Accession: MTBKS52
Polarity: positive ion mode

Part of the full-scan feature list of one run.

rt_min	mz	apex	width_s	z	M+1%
17.14	714.656	3.7e1	6	-	-
17.14	561.505	3.7e1	8	-	-
17.14	627.526	3.4e1	5	-	-
17.14	555.568	2.7e1	4	-	-
17.14	521.472	2.1e1	6	-	-
17.15	112.091	2.5e1	5	-	-
17.15	355.272	2.3e1	5	-	-
17.15	483.453	1.5e1	5	-	-
17.15	261.134	1.2e1	4	-	-
17.16	652.662	6.6e1	4	-	-
17.16	568.572	6.3e1	13	-	-
17.16	565.533	5.8e1	9	-	-
17.16	574.518	5.3e1	5	-	-
17.16	526.527	4.7e1	12	-	-
17.16	692.683	4.6e1	8	-	-
17.16	522.486	4.4e1	3	-	-
17.16	601.535	3.8e1	3	-	-
17.16	722.649	3.7e1	6	-	-
17.16	408.356	2.6e1	6	-	-
17.16	511.490	2.5e1	4	-	-
17.16	531.455	2.4e1	3	-	-
17.16	509.467	2.2e1	3	-	-
17.16	459.351	2.0e1	4	-	-
17.16	136.023	1.5e1	13	-	-
17.16	378.353	1.3e1	5	-	-
17.17	660.634	6.3e1	14	-	-
17.17	546.498	4.1e1	3	-	-
17.17	682.631	3.9e1	6	-	-
17.17	527.430	2.5e1	4	-	-
17.17	402.290	1.3e1	6	-	-
17.17	182.193	5.8e1	12	-	-
17.17	548.507	5.3e1	5	-	-
17.17	672.637	4.5e1	7	-	-
17.17	663.660	4.4e1	4	-	-
17.17	686.654	4.1e1	4	-	-
17.17	585.494	3.3e1	4	-	-
17.17	754.667	2.2e1	6	-	-
17.18	680.668	5.6e1	7	-	-
17.18	553.538	4.8e1	8	-	-
17.18	628.574	4.6e1	4	-	-
17.18	563.528	4.4e1	9	-	-
17.18	146.982	4.3e1	5	-	-
17.18	790.594	2.5e1	9	-	-
17.18	102.086	2.3e1	3	-	-
17.18	571.593	1.5e1	3	-	-
17.19	688.661	5.5e1	6	-	-
17.19	549.495	4.9e1	4	-	-
17.19	656.599	4.7e1	16	-	-
17.19	589.542	4.3e1	8	-	-
17.19	600.536	4.3e1	10	-	-
17.19	571.483	3.7e1	5	-	-
17.19	698.662	3.1e1	4	-	-
17.19	734.748	2.5e1	5	-	-
17.19	665.444	2.1e1	4	-	-
17.19	491.408	1.2e1	5	-	-
17.20	645.594	5.6e1	9	-	-
17.20	539.527	4.3e1	6	-	-
17.20	627.555	3.7e1	3	-	-
17.20	584.603	3.2e1	4	-	-
17.20	639.646	3.1e1	3	-	-
17.20	658.495	2.3e1	4	-	-
17.20	446.338	1.2e1	4	-	-
17.21	562.530	6.0e1	2	-	-
17.21	401.283	4.6e1	11	-	-
17.21	487.363	4.1e1	7	-	-
17.21	675.641	4.1e1	4	-	-
17.21	535.494	3.7e1	13	-	-
17.21	525.514	3.2e1	5	-	-
17.21	429.309	3.1e1	7	-	-
17.21	421.333	2.5e1	10	-	-
17.21	583.490	2.4e1	4	-	-
17.22	419.321	5.1e1	11	-	-
17.22	570.480	3.8e1	3	-	-
17.22	217.106	3.6e1	11	-	-
17.22	530.449	2.2e1	8	-	-
17.23	644.606	6.3e1	9	-	-
17.23	593.576	6.3e1	3	-	-
17.23	633.602	5.9e1	27	-	-
17.23	540.532	5.4e1	6	-	-
17.23	684.625	5.3e1	5	-	-
17.23	635.622	5.2e1	8	-	-
17.23	413.262	4.6e1	6	-	-
17.23	744.674	3.1e1	7	-	-
17.23	653.560	2.8e1	3	-	-
17.23	129.993	2.1e1	5	-	-
17.23	577.533	5.8e1	15	-	-
17.23	441.306	5.4e1	5	-	-
17.23	443.330	5.2e1	11	-	-
17.23	601.533	5.0e1	3	-	-
17.23	615.544	4.6e1	5	-	-
17.23	546.498	3.8e1	4	-	-
17.23	158.967	2.1e1	3	-	-
17.23	485.381	1.9e1	9	-	-
17.23	454.384	1.7e1	6	-	-
17.24	619.582	6.1e1	5	-	-
17.24	603.554	5.6e1	11	-	-
17.24	577.543	5.6e1	11	-	-
17.24	649.641	5.1e1	4	-	-
17.24	493.432	2.0e1	3	-	-
17.25	643.575	4.6e1	5	-	-
17.25	720.725	4.3e1	11	-	-
17.25	667.554	2.8e1	3	-	-
17.25	327.246	1.9e1	8	-	-
17.26	550.523	6.4e1	16	-	-
17.26	631.584	5.2e1	15	-	-
17.26	549.510	4.4e1	12	-	-
17.26	613.541	4.0e1	5	-	-
17.26	473.351	2.6e1	7	-	-
17.26	685.638	2.1e1	4	-	-
17.26	420.325	1.6e1	6	-	-
17.27	565.547	4.1e1	3	-	-
17.27	683.600	2.8e1	5	-	-
17.27	273.170	2.4e1	4	-	-
17.28	844.633	4.5e1	6	-	-
17.28	570.586	3.6e1	5	-	-
17.28	509.474	2.8e1	4	-	-
17.28	541.534	2.4e1	5	-	-
17.28	158.961	1.8e1	6	-	-
17.28	516.429	1.6e1	4	-	-
17.28	538.532	6.0e1	6	-	-
17.28	574.514	5.4e1	7	-	-
17.28	399.310	4.7e1	9	-	-
17.28	510.488	3.8e1	5	-	-
17.28	732.693	3.7e1	4	-	-
17.28	542.558	2.9e1	3	-	-
17.28	845.625	2.9e1	7	-	-
17.28	584.620	2.6e1	6	-	-
17.28	103.956	2.5e1	11	-	-
17.28	102.088	2.4e1	5	-	-
17.29	617.578	5.2e1	5	-	-
17.29	539.523	3.8e1	7	-	-
17.29	146.982	3.7e1	4	-	-
17.29	665.664	3.7e1	3	-	-
17.30	658.611	5.7e1	6	-	-
17.30	589.542	4.2e1	6	-	-
17.30	706.504	3.1e1	5	-	-
17.30	1347.864	3.0e1	4	-	-
17.30	746.737	2.2e1	7	-	-
17.31	357.262	4.9e1	16	-	-
17.31	706.481	3.2e1	5	-	-
17.31	774.539	2.9e1	5	-	-
17.31	713.657	2.1e1	3	-	-
17.31	528.420	2.0e1	8	-	-
17.31	331.208	1.6e1	7	-	-
17.31	512.395	1.2e1	5	-	-
17.32	616.572	6.3e1	10	-	-
17.32	686.641	5.0e1	11	-	-
17.32	532.461	3.4e1	7	-	-
17.33	652.640	5.9e1	2	-	-
17.33	749.519	4.3e1	5	-	-
17.33	512.511	3.3e1	4	-	-
17.33	508.470	3.1e1	5	-	-
17.33	559.481	3.0e1	4	-	-
17.33	557.475	2.6e1	4	-	-
17.33	484.484	1.7e1	4	-	-
17.33	769.701	1.5e1	5	-	-
17.34	603.557	5.1e1	4	-	-
17.34	522.496	4.0e1	3	-	-
17.34	661.641	4.0e1	3	-	-
17.34	561.503	3.7e1	6	-	-
17.34	573.509	3.5e1	4	-	-
17.34	669.615	2.9e1	8	-	-
17.34	569.462	2.0e1	4	-	-
17.34	624.638	5.6e1	4	-	-
17.34	678.674	5.4e1	7	-	-
17.34	537.503	4.0e1	9	-	-
17.34	401.289	3.9e1	10	-	-
17.34	526.531	3.9e1	9	-	-
17.34	716.684	3.6e1	8	-	-
17.34	547.490	3.4e1	7	-	-
17.34	675.650	2.6e1	4	-	-
17.34	494.457	2.6e1	3	-	-
17.34	697.634	2.3e1	7	-	-
17.34	772.226	1.4e1	4	-	-
17.35	698.634	3.8e1	3	-	-
17.35	700.660	3.6e1	2	-	-
17.35	391.284	2.4e1	11	-	-
17.35	313.238	2.3e1	8	-	-
17.35	444.342	1.7e1	6	-	-
17.35	261.133	1.5e1	5	-	-
17.36	704.677	5.2e1	4	-	-
17.36	617.557	4.8e1	4	-	-
17.36	637.641	4.3e1	10	-	-
17.36	702.681	3.9e1	3	-	-
17.36	546.488	3.9e1	5	-	-
17.36	671.603	3.5e1	9	-	-
17.36	559.505	2.8e1	2	-	-
17.37	593.566	6.1e1	8	-	-
17.37	642.586	5.6e1	15	-	-
17.37	599.526	3.4e1	8	-	-
17.37	707.491	2.4e1	3	-	-
17.37	530.459	1.9e1	4	-	-
17.38	619.579	6.0e1	8	-	-
17.38	523.493	3.6e1	5	-	-
17.38	641.552	3.5e1	5	-	-
17.38	507.461	2.6e1	7	-	-
17.38	639.654	2.4e1	6	-	-
17.38	515.432	1.5e1	3	-	-
17.38	776.585	1.4e1	4	-	-
17.39	678.663	6.1e1	6	-	-
